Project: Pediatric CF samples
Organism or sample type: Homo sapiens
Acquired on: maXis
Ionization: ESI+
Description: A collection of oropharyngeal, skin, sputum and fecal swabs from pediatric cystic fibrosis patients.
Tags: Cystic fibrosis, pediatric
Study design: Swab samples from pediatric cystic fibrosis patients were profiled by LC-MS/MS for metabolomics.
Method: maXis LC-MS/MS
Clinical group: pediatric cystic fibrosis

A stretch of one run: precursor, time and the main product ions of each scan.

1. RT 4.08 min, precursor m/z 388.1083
105.0337: 68; 139.0770: 13; 149.0607: 62; 150.0310: 10; 150.0628: 18; 154.0412: 10; 163.0241: 10; 175.0762: 10; 176.0740: 11; 181.0444: 23;
209.0560: 10; 209.0829: 11; 215.0204: 58; 233.0762: 29; 249.0467: 15; 267.0540: 74; 282.0820: 100; 282.1281: 10; 283.0865: 36; 284.0728: 15;
285.0617: 76; 371.0756: 55

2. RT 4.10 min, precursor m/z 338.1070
105.0334: 54; 119.0008: 6; 145.0175: 13; 149.0580: 14; 160.9896: 27; 161.9949: 6; 163.0280: 12; 179.0021: 29; 180.0059: 6; 181.0380: 9;
197.0113: 35; 198.0115: 6; 201.0069: 6; 207.0534: 10; 215.0218: 100; 216.0258: 17; 219.0164: 6; 233.0334: 7; 249.0394: 8; 267.0515: 14;
285.0652: 10; 286.0682: 7

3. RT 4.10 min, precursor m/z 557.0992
133.0856: 13; 177.1117: 9; 197.0083: 4; 215.0228: 10; 233.0750: 6; 249.0425: 8; 267.0515: 28; 268.0620: 4; 270.0722: 4; 285.0649: 38;
301.0461: 5; 302.0593: 5; 347.0085: 81; 347.1393: 8; 348.0078: 11; 349.0063: 4; 349.1211: 6; 349.1601: 16; 365.0188: 100; 366.0259: 14;
367.0276: 5; 414.0665: 4

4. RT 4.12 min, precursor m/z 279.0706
95.0490: 7; 101.0252: 7; 102.0215: 8; 105.0334: 66; 119.0320: 10; 125.0988: 8; 134.9589: 6; 149.0153: 10; 149.0596: 7; 152.9842: 7;
163.0247: 13; 176.1057: 7; 182.9200: 6; 199.0442: 100; 200.0190: 7; 200.0448: 14; 207.0461: 12; 208.0728: 6; 210.0613: 7; 218.0723: 6;
225.0601: 16; 255.0502: 6

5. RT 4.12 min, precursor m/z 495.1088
151.0374: 100; 152.0408: 15; 153.0543: 22; 160.9909: 10; 163.0789: 11; 179.0015: 10; 181.0434: 10; 185.0788: 28; 189.0400: 11; 197.0098: 27;
215.0214: 38; 233.0715: 9; 249.0407: 27; 259.0524: 9; 267.0528: 40; 279.1386: 8; 283.1471: 13; 285.0638: 47; 286.0674: 10; 297.1512: 11;
303.0280: 34; 493.2991: 9

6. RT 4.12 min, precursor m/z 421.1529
105.0336: 30; 123.0833: 4; 149.0589: 100; 150.0618: 14; 152.9948: 7; 161.0090: 3; 163.0282: 5; 183.0771: 3; 191.0689: 3; 199.0434: 5;
211.0615: 11; 211.0978: 6; 212.1024: 3; 215.0206: 4; 219.0916: 5; 225.1132: 3; 229.0744: 23; 233.0783: 7; 235.0900: 3; 247.0860: 28;
277.1041: 3; 421.1468: 3

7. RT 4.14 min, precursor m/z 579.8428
133.0862: 100; 134.0907: 15; 135.0952: 15; 144.0765: 20; 177.1158: 20; 188.1005: 18; 221.1380: 40; 233.0849: 25; 265.1427: 19; 267.1544: 11;
283.1724: 25; 305.1363: 15; 337.1041: 66; 338.1058: 24; 365.1333: 43; 366.1333: 31; 366.2123: 11; 367.1348: 27; 371.0768: 18; 386.9987: 13;
472.1494: 14; 571.3303: 13

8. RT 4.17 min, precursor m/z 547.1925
233.0769: 15; 337.1035: 100; 338.1058: 17; 339.1080: 3

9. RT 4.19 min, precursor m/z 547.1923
233.0760: 16; 337.1040: 100; 338.1060: 24; 339.1122: 9

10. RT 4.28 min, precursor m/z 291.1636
95.0337: 2; 104.0328: 3; 105.0341: 3; 115.9422: 2; 133.1010: 2; 139.0597: 4; 151.0616: 3; 154.0744: 2; 174.0456: 2; 175.0805: 17;
176.0809: 7; 177.0775: 3; 193.0911: 100; 194.0948: 29; 195.0895: 13; 209.0697: 12; 231.1066: 10; 232.1098: 5; 245.0679: 2; 273.1534: 15;
274.1517: 4; 275.1551: 3

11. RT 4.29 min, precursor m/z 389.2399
95.0527: 16; 97.0297: 20; 118.0423: 19; 121.0325: 16; 123.0771: 19; 130.9321: 17; 173.0109: 27; 175.0830: 26; 187.0694: 18; 191.0556: 16;
193.0923: 90; 209.0667: 59; 218.1174: 19; 232.1133: 16; 250.0779: 17; 253.0714: 16; 255.1421: 48; 268.0512: 17; 273.1523: 100; 275.1068: 16;
290.9612: 17; 291.1619: 33

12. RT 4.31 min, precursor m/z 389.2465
98.0682: 6; 139.0712: 5; 163.0753: 5; 167.0833: 6; 173.0488: 7; 177.0072: 5; 181.0904: 5; 187.0716: 5; 193.0922: 25; 195.0947: 12;
209.0694: 11; 210.0731: 6; 221.0842: 8; 229.0901: 5; 231.1331: 5; 232.1073: 5; 255.1422: 8; 273.1503: 5; 274.1585: 10; 287.0349: 7;
290.9466: 8; 389.2481: 100

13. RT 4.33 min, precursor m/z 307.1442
71.9533: 13; 95.0920: 6; 107.0817: 7; 117.0703: 6; 118.0728: 7; 120.0866: 6; 128.9821: 7; 154.9370: 7; 155.0361: 10; 157.0327: 6;
162.0957: 7; 170.0202: 6; 173.0474: 18; 182.0553: 6; 191.0594: 42; 197.0172: 6; 207.0633: 8; 209.0677: 100; 210.0727: 15; 255.9501: 6;
265.1125: 6; 287.0889: 6

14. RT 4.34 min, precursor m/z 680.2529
81.0681: 2; 125.0612: 2; 131.0867: 2; 199.1213: 2; 243.1024: 2; 306.1856: 2; 337.1044: 43; 337.1919: 2; 338.1071: 8; 339.1740: 3;
365.1336: 100; 365.1883: 4; 366.1378: 19; 367.1475: 3; 383.2499: 2; 519.5689: 2

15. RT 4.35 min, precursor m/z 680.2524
104.0765: 2; 177.0985: 3; 181.0533: 4; 190.1046: 2; 233.1653: 2; 241.2778: 2; 335.1793: 2; 337.1035: 52; 338.1079: 6; 349.1579: 3;
365.1351: 100; 366.1367: 23; 367.1443: 3; 367.2115: 5; 369.2029: 2; 378.0881: 2; 444.2582: 2

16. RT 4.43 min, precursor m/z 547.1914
192.0896: 2; 209.0360: 2; 210.1155: 2; 233.0749: 13; 234.0806: 8; 269.1237: 2; 305.1763: 2; 335.1764: 6; 337.1025: 100; 337.1469: 3;
338.1056: 23; 425.1409: 2; 545.2996: 2

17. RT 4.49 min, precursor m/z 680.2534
105.0673: 3; 157.1072: 3; 164.9252: 2; 165.0876: 2; 166.0845: 2; 191.0633: 2; 205.1453: 2; 235.1309: 3; 239.1391: 2; 261.1176: 3;
299.1312: 2; 333.2100: 3; 335.1860: 2; 337.0633: 3; 337.1046: 69; 338.1068: 15; 345.1374: 2; 363.1763: 5; 365.1359: 100; 365.1871: 5;
366.1359: 30; 367.1420: 6

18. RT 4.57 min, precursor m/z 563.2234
99.0472: 10; 99.0821: 8; 212.9425: 9; 249.1055: 13; 249.1435: 8; 250.1189: 7; 251.1672: 13; 278.0982: 8; 296.1142: 9; 305.1483: 9;
307.1213: 8; 318.1047: 7; 325.1052: 7; 329.2108: 7; 335.1783: 8; 336.1839: 17; 337.1038: 100; 337.1707: 8; 338.1064: 33; 400.0921: 12;
411.1786: 9; 450.8716: 8

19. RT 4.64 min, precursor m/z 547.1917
121.0671: 3; 133.9716: 2; 135.0460: 2; 153.0898: 3; 188.0800: 3; 199.1441: 3; 221.1161: 3; 233.0770: 11; 235.1300: 3; 303.1563: 3;
303.1903: 3; 307.1528: 4; 324.1783: 3; 335.2216: 3; 337.1042: 100; 338.1093: 28; 339.1113: 3; 365.1439: 3; 373.7161: 2; 382.9581: 2;
418.1303: 2; 429.1735: 2

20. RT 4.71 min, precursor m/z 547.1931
109.1032: 2; 179.0677: 2; 209.0918: 2; 233.0761: 14; 233.7898: 3; 261.1091: 6; 307.1503: 4; 308.1564: 3; 311.1388: 4; 333.1669: 2;
335.1833: 3; 337.1031: 100; 337.1972: 4; 338.1107: 15; 339.1109: 2; 372.9139: 2; 462.9531: 2; 483.2669: 2

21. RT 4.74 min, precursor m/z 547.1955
95.0476: 4; 105.0335: 3; 233.0768: 17; 234.0798: 6; 249.0879: 3; 253.2009: 4; 261.1053: 14; 285.0741: 3; 307.1479: 9; 337.1053: 100;
337.2004: 3; 338.1054: 7; 354.9790: 4; 365.1386: 7; 415.0867: 3; 427.1983: 9; 433.2527: 4; 444.1043: 5; 447.1432: 4; 457.2583: 3;
469.2173: 3; 509.1522: 3

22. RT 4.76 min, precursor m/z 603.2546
207.0652: 3; 232.1370: 4; 243.1052: 4; 249.1263: 3; 261.1088: 17; 262.1124: 3; 267.1199: 3; 268.1749: 3; 273.1307: 3; 275.1532: 5;
288.0301: 3; 337.1045: 8; 338.1058: 3; 357.2537: 3; 365.1353: 100; 365.3704: 3; 366.1364: 23; 373.1532: 3; 390.1013: 3; 524.7991: 3;
558.9056: 3; 601.3267: 4

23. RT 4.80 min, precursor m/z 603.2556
233.0845: 2; 261.1081: 20; 262.1123: 5; 291.1505: 3; 365.1353: 100; 366.1365: 36; 367.1416: 6

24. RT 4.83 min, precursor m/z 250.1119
101.0228: 16; 105.0337: 78; 106.0348: 24; 135.0497: 17; 159.0682: 12; 163.0257: 10; 163.0711: 20; 181.0344: 36; 185.0148: 8; 199.0450: 100;
200.0470: 15; 201.0428: 10; 203.0535: 27; 204.0589: 14; 209.0514: 10; 215.0215: 11; 221.0648: 42; 222.0657: 16; 239.0756: 65; 240.0765: 22;
240.1222: 11; 241.0739: 18

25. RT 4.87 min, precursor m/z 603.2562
89.0594: 3; 243.1034: 3; 261.1086: 21; 262.1074: 3; 365.1352: 100; 366.1387: 24; 367.2145: 3

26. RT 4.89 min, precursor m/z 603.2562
261.1083: 27; 262.1139: 3; 363.1796: 3; 365.1355: 100; 365.1946: 3; 366.1378: 26; 367.1403: 3

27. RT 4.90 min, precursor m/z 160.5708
77.0483: 12; 84.9613: 12; 95.0879: 7; 105.0325: 100; 118.0338: 7; 133.0324: 5

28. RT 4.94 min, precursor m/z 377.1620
105.0330: 27; 106.0339: 16; 160.9880: 29; 163.0705: 18; 171.0327: 12; 173.0471: 22; 179.0069: 16; 197.0052: 12; 197.0840: 22; 206.0882: 16;
209.0627: 22; 215.0205: 74; 233.0303: 17; 237.0434: 18; 258.0991: 100; 277.0715: 27; 289.1252: 12; 295.0831: 43; 296.1024: 14; 313.0956: 40;
314.1005: 24; 329.0787: 15

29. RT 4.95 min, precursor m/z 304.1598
97.0630: 12; 105.0352: 23; 160.9901: 26; 161.0341: 9; 169.0533: 9; 191.0802: 13; 197.0101: 46; 199.0469: 34; 203.1755: 9; 209.0656: 10;
215.0210: 100; 229.0718: 12; 231.0891: 11; 239.0780: 29; 247.0897: 29; 249.0984: 10; 249.1413: 11; 251.0974: 13; 261.1117: 14; 269.1050: 21;
277.0682: 11; 287.1119: 30

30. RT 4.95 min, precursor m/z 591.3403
163.0750: 3; 193.0818: 3; 231.1100: 3; 261.1078: 100; 262.1111: 16; 263.1142: 4; 265.1406: 3; 271.1355: 7; 335.2088: 8; 339.1496: 3;
349.1973: 3; 351.1736: 4; 351.2099: 6; 353.2253: 92; 354.1993: 4; 354.2354: 18; 355.2368: 4; 365.1311: 3; 371.2235: 12; 372.2332: 8;
381.0481: 3; 387.2070: 3

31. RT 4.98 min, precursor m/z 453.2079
97.0725: 6; 105.0369: 6; 149.0582: 6; 151.0712: 6; 169.0709: 5; 197.0622: 6; 206.0735: 7; 209.0799: 19; 215.0229: 6; 229.0891: 7;
247.0875: 7; 261.1090: 10; 265.1031: 6; 291.1514: 6; 297.1245: 6; 353.2226: 10; 369.0220: 5; 369.1904: 6; 387.2017: 6; 409.2286: 5;
451.2273: 5; 453.2092: 100

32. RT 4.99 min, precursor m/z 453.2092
125.1112: 13; 142.0767: 10; 191.0931: 14; 201.1160: 13; 203.1095: 9; 207.0675: 13; 263.0852: 16; 283.0856: 9; 285.1365: 10; 290.1428: 9;
297.0759: 9; 311.0664: 9; 311.9881: 9; 335.1652: 9; 369.1889: 17; 379.1960: 10; 416.9787: 10; 433.1362: 12; 435.2020: 9; 450.2534: 14;
451.2566: 22; 453.2071: 100

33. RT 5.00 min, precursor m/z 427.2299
83.0832: 12; 154.0832: 10; 193.0849: 9; 211.0762: 20; 215.0222: 12; 219.0938: 8; 224.9670: 8; 229.0725: 16; 229.0936: 24; 247.0979: 22;
257.1169: 14; 261.1057: 18; 267.1053: 11; 268.1097: 8; 269.1123: 19; 285.1229: 19; 287.1178: 11; 289.1087: 9; 351.1837: 12; 369.1879: 11;
425.2139: 12; 427.2256: 100

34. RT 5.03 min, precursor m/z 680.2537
81.0352: 2; 95.0487: 2; 143.0713: 3; 151.0753: 3; 153.0940: 2; 164.9212: 3; 243.0917: 2; 261.1075: 3; 275.1986: 2; 315.7158: 2;
335.1826: 5; 337.1026: 47; 338.1135: 7; 338.1907: 3; 355.1425: 2; 365.1353: 100; 366.1410: 20; 367.1345: 2; 368.2072: 3; 443.1973: 5;
444.4764: 3; 504.1932: 2

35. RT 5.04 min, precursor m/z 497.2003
91.0520: 3; 115.0236: 3; 117.0704: 8; 133.0984: 6; 163.1133: 3; 175.1129: 4; 219.0652: 4; 247.1656: 3; 254.0934: 3; 257.1204: 3;
259.0921: 14; 260.1015: 7; 261.1078: 100; 262.1165: 9; 285.1189: 4; 303.0633: 4; 317.1397: 5; 337.1020: 4; 377.1541: 8; 431.1034: 3;
437.1786: 15; 497.1969: 13

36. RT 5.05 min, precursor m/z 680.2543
107.0858: 2; 123.0447: 2; 151.0729: 3; 177.0910: 2; 243.0974: 2; 273.0280: 3; 305.1919: 4; 317.1877: 2; 335.6821: 2; 337.1019: 48;
338.1065: 9; 339.1166: 3; 351.2107: 2; 365.1343: 100; 366.1384: 25; 367.1409: 3; 372.2316: 2; 380.2143: 2; 424.2153: 2; 445.2293: 2;
471.7431: 2; 505.2394: 2

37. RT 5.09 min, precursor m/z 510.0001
95.0074: 9; 107.0467: 5; 134.9884: 6; 233.0760: 9; 251.1227: 11; 259.0988: 6; 261.1084: 100; 262.1118: 14; 267.1547: 8; 271.1268: 6;
275.0894: 75; 276.0920: 6; 285.1114: 6; 293.1367: 6; 293.1699: 9; 337.1006: 11; 338.1117: 8; 395.4796: 7; 469.0429: 7; 507.2434: 13;
507.2926: 10; 508.2652: 9

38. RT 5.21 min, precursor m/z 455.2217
125.0995: 2; 191.0777: 2; 193.0722: 4; 211.0823: 9; 227.1296: 7; 229.0914: 20; 230.0914: 5; 231.0867: 2; 245.1378: 2; 247.1023: 22;
248.0997: 5; 249.0959: 3; 255.1095: 4; 263.0728: 2; 267.1074: 6; 285.1164: 27; 286.1192: 5; 287.1193: 4; 381.1726: 5; 382.1820: 2;
399.1847: 3; 455.2224: 100

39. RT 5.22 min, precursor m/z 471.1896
189.1142: 7; 209.0592: 5; 211.0570: 4; 227.0581: 32; 233.0787: 18; 235.1147: 4; 235.9267: 4; 241.0781: 7; 245.0687: 78; 246.0760: 7;
261.1083: 52; 262.1103: 8; 263.0789: 100; 281.0877: 6; 283.0835: 27; 295.1939: 6; 301.0953: 55; 302.0995: 10; 319.1040: 37; 355.1429: 4;
403.1480: 4; 471.1900: 46

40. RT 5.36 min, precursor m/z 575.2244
128.0650: 4; 140.9975: 3; 143.0824: 3; 153.0855: 3; 157.0818: 5; 159.1169: 4; 183.1171: 3; 201.1268: 6; 233.0752: 5; 261.1075: 36;
262.1111: 4; 263.1588: 7; 297.1618: 3; 317.0697: 3; 337.1037: 100; 338.1038: 20; 343.1559: 4; 365.1359: 47; 366.1364: 19; 409.0130: 3;
418.0783: 3; 449.7401: 4

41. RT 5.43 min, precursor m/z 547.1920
127.0726: 3; 157.0855: 4; 165.1004: 3; 166.1008: 3; 218.1013: 3; 219.1036: 3; 233.0777: 15; 261.1076: 10; 309.1686: 3; 311.1328: 3;
323.1442: 3; 327.2003: 3; 337.1028: 100; 337.1897: 4; 338.1038: 25; 365.1408: 3; 378.2343: 3; 433.2190: 3; 433.2560: 3; 453.1300: 3;
510.3128: 3; 529.2800: 3

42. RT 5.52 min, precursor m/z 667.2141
227.1390: 2; 335.1816: 5; 337.1028: 53; 338.1074: 8; 353.0982: 100; 354.1018: 19; 365.1349: 2; 549.2256: 5; 609.2478: 9

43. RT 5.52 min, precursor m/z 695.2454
105.0756: 3; 203.1062: 4; 207.0959: 3; 215.1151: 3; 224.1817: 3; 337.1020: 5; 353.0968: 87; 354.1009: 19; 355.1008: 3; 365.1332: 100;
365.2324: 6; 366.1377: 13; 367.2036: 3; 371.2285: 3; 383.1735: 4; 407.0115: 4; 425.2055: 3; 441.2092: 4; 444.0565: 3; 468.7254: 3;
493.2077: 4; 564.1488: 3

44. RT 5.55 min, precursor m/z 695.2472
117.0724: 3; 141.0956: 2; 163.0713: 2; 243.1012: 3; 266.1403: 2; 298.8395: 2; 337.1031: 2; 338.1022: 2; 353.0981: 100; 353.1669: 2;
354.1014: 20; 355.1082: 3; 365.1338: 87; 366.1378: 20; 367.1407: 4; 369.2214: 2; 384.1807: 2; 387.1992: 2; 405.2314: 3; 638.7491: 2;
693.3036: 2; 693.4699: 2

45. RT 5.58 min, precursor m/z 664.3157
128.0620: 4; 131.0836: 6; 143.0904: 5; 145.0989: 5; 147.0782: 6; 149.0572: 5; 169.0986: 9; 185.1286: 8; 209.1347: 7; 227.1425: 26;
277.1424: 4; 287.1587: 5; 334.7760: 4; 335.1827: 6; 337.1051: 40; 338.1090: 8; 349.1544: 4; 353.0967: 100; 353.2083: 4; 354.1037: 9;
423.1927: 5; 609.2485: 4

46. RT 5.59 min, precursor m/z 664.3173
105.0330: 5; 125.0980: 6; 133.0862: 10; 183.1152: 5; 185.1270: 5; 225.1117: 5; 227.1432: 28; 233.0815: 7; 287.1622: 10; 288.1032: 5;
310.0956: 6; 337.1038: 39; 338.1096: 7; 347.1826: 8; 353.0960: 100; 365.1337: 9; 366.1343: 7; 379.2425: 6; 433.0595: 6; 474.8973: 5;
609.2294: 5; 662.4043: 5

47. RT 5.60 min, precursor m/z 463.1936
125.0663: 5; 151.0755: 5; 180.0688: 5; 180.1020: 5; 191.0726: 6; 197.0095: 5; 209.0826: 5; 215.1102: 5; 233.0773: 18; 234.0819: 9;
241.0571: 5; 259.0821: 7; 294.0990: 6; 314.9316: 8; 319.1158: 5; 327.1305: 5; 336.0569: 6; 347.1144: 21; 405.2501: 5; 455.1656: 5;
461.2171: 11; 463.1923: 100

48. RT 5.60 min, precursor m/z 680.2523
123.1155: 3; 185.1623: 2; 197.0090: 3; 213.1137: 3; 271.1662: 2; 291.1544: 2; 309.1596: 2; 335.1726: 6; 337.1035: 51; 337.1907: 2;
338.1025: 12; 350.2044: 2; 353.0975: 12; 354.1041: 4; 365.1356: 100; 365.1863: 3; 366.1393: 28; 367.1175: 4; 369.1353: 3; 455.2517: 3;
643.3355: 3; 678.4036: 3

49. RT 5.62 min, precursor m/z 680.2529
227.1212: 3; 228.1267: 2; 244.1137: 2; 309.1317: 2; 337.1039: 58; 337.1993: 3; 338.1060: 15; 353.0961: 41; 353.1937: 2; 354.0994: 5;
365.1345: 100; 365.1990: 4; 366.1375: 22; 367.1426: 6; 369.1952: 3; 371.1735: 3; 376.2465: 2; 432.1648: 3; 469.1717: 2; 480.0733: 2;
520.1753: 3; 589.9528: 2

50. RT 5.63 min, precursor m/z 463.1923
155.0264: 4; 169.0502: 4; 175.0781: 4; 178.9997: 6; 184.2087: 5; 188.9313: 4; 220.1572: 5; 233.0787: 9; 234.1003: 6; 243.0835: 5;
255.1585: 4; 273.0963: 4; 321.1305: 5; 321.1621: 6; 347.1073: 26; 367.0861: 4; 369.1567: 4; 381.9701: 5; 403.9947: 4; 418.0397: 4;
460.2583: 5; 463.1921: 100

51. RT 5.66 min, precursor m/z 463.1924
109.0600: 5; 125.0958: 6; 154.1213: 5; 167.0441: 6; 210.1212: 5; 221.0759: 6; 223.0892: 5; 233.0769: 9; 243.0838: 12; 251.0135: 5;
253.0708: 5; 259.1699: 6; 291.1306: 5; 299.0681: 5; 312.1826: 5; 347.1105: 21; 348.1048: 8; 377.2450: 5; 460.3408: 6; 461.1788: 11;
461.2545: 8; 463.1940: 100

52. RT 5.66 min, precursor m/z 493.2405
134.9936: 7; 149.0589: 14; 164.9135: 9; 199.1398: 6; 209.0823: 12; 212.0863: 7; 218.1030: 6; 227.1247: 6; 230.2392: 7; 239.9295: 7;
249.1794: 7; 253.1027: 6; 285.1154: 11; 293.1780: 7; 307.9515: 6; 315.0759: 7; 370.9879: 7; 373.2195: 8; 393.2188: 7; 475.2681: 6;
491.2606: 11; 493.2372: 100

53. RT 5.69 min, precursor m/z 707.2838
133.0670: 7; 142.0691: 6; 179.0665: 6; 184.0739: 6; 227.1297: 11; 237.1522: 6; 326.2395: 6; 337.1065: 11; 337.2050: 6; 365.1331: 100;
366.1346: 19; 366.1885: 8; 367.0990: 9; 367.1287: 6; 385.9828: 6; 423.0486: 6; 426.1895: 8; 451.6842: 7; 516.2827: 6; 562.7029: 6;
603.4691: 6; 610.1708: 6

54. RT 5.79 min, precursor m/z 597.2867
150.0600: 6; 177.0478: 6; 189.1244: 6; 211.0975: 7; 213.1161: 5; 227.1285: 13; 229.0900: 5; 285.1196: 11; 291.9782: 5; 319.2704: 5;
337.1029: 10; 337.1998: 5; 338.1054: 7; 355.2300: 7; 365.0899: 8; 409.1778: 14; 423.1930: 11; 437.2140: 7; 437.2479: 7; 441.1909: 8;
595.3144: 6; 597.2871: 100

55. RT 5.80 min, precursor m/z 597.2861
149.0577: 7; 159.1176: 5; 177.0914: 5; 197.0801: 9; 200.1031: 9; 213.0555: 5; 227.1296: 12; 267.1113: 6; 281.1335: 8; 284.1739: 5;
285.1160: 9; 337.1060: 12; 353.1472: 7; 353.1849: 6; 359.1419: 6; 374.4308: 5; 409.1783: 8; 423.2003: 14; 437.2187: 15; 458.1427: 6;
507.9628: 5; 597.2884: 100

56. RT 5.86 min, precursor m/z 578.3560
107.0865: 8; 153.0900: 14; 171.1026: 11; 175.0930: 20; 182.1348: 8; 213.1086: 10; 214.1107: 8; 227.1306: 17; 228.1281: 10; 233.0761: 10;
245.1380: 17; 261.1091: 40; 262.1163: 9; 337.1010: 100; 338.1053: 37; 365.1369: 50; 366.1409: 19; 370.1921: 8; 373.2178: 11; 401.2135: 10;
455.2059: 10; 461.2374: 12

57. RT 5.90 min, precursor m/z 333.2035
97.1031: 3; 105.0336: 88; 105.0704: 4; 131.0157: 3; 141.1271: 4; 147.0450: 3; 149.0580: 100; 150.0640: 15; 161.0050: 4; 161.0589: 4;
161.0827: 3; 178.9980: 4; 179.1027: 3; 191.0587: 3; 193.0627: 4; 196.9416: 3; 210.1159: 4; 215.0165: 3; 230.0960: 4; 253.0785: 3;
287.1453: 4; 317.1678: 3

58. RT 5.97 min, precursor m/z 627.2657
164.9155: 9; 187.1080: 9; 213.1114: 10; 227.1264: 37; 228.1288: 9; 245.0682: 10; 263.0807: 18; 301.0963: 11; 313.0637: 9; 337.0991: 10;
338.0987: 12; 387.2434: 9; 411.1597: 9; 413.2803: 9; 439.1601: 36; 440.1726: 13; 453.1762: 35; 454.1884: 11; 457.1684: 37; 458.1790: 19;
625.3205: 13; 627.2660: 100

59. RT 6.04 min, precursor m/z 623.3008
129.0886: 7; 209.0800: 8; 227.1259: 19; 249.1883: 8; 265.1637: 7; 305.1133: 7; 307.0952: 14; 307.2225: 37; 314.0615: 7; 329.1923: 8;
337.1039: 29; 338.1084: 8; 365.1277: 11; 376.2083: 7; 411.1738: 8; 415.2338: 9; 435.2007: 18; 454.1905: 7; 621.3247: 14; 621.3762: 7;
621.4196: 9; 623.3047: 100

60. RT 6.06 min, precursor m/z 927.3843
109.0634: 6; 115.0520: 7; 131.0771: 6; 167.1091: 6; 233.0725: 9; 305.1839: 6; 337.1145: 9; 369.0942: 7; 500.1798: 6; 589.3334: 6;
613.2862: 7; 614.3139: 8; 638.2141: 7; 670.8732: 6; 735.4416: 7; 810.1870: 6; 867.3707: 10; 868.3627: 15; 909.4676: 7; 923.0145: 41;
924.0086: 34; 927.3833: 100

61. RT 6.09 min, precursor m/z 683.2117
123.0813: 8; 188.9967: 6; 189.1075: 6; 217.0478: 13; 237.1139: 7; 276.1234: 7; 289.2138: 6; 307.1907: 6; 334.1295: 6; 337.1017: 100;
338.1099: 56; 339.1071: 7; 365.0944: 7; 365.1337: 25; 366.1350: 21; 367.1388: 12; 368.1488: 8; 369.0924: 17; 430.1597: 6; 437.1923: 11;
680.3395: 7; 680.4492: 6

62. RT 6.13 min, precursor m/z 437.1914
96.0391: 7; 105.0321: 9; 109.1022: 7; 123.0805: 9; 135.0849: 9; 147.1182: 9; 183.0995: 6; 187.1008: 8; 195.0338: 6; 225.0554: 10;
227.0796: 8; 231.0430: 7; 244.0398: 8; 249.1478: 9; 250.9316: 8; 252.1311: 9; 289.0331: 7; 295.0141: 9; 303.1125: 11; 315.1150: 7;
435.2189: 6; 437.1894: 100

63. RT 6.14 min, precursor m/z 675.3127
133.0977: 7; 153.0916: 7; 163.0716: 12; 228.1366: 6; 249.1526: 7; 333.2110: 7; 334.2110: 7; 337.1071: 46; 361.1965: 6; 365.1340: 100;
377.2357: 7; 383.0954: 6; 398.2257: 10; 434.7531: 6; 437.1872: 47; 438.1939: 17; 472.2683: 8; 541.1322: 7; 548.0302: 7; 570.7109: 7;
641.3734: 7; 673.3595: 12
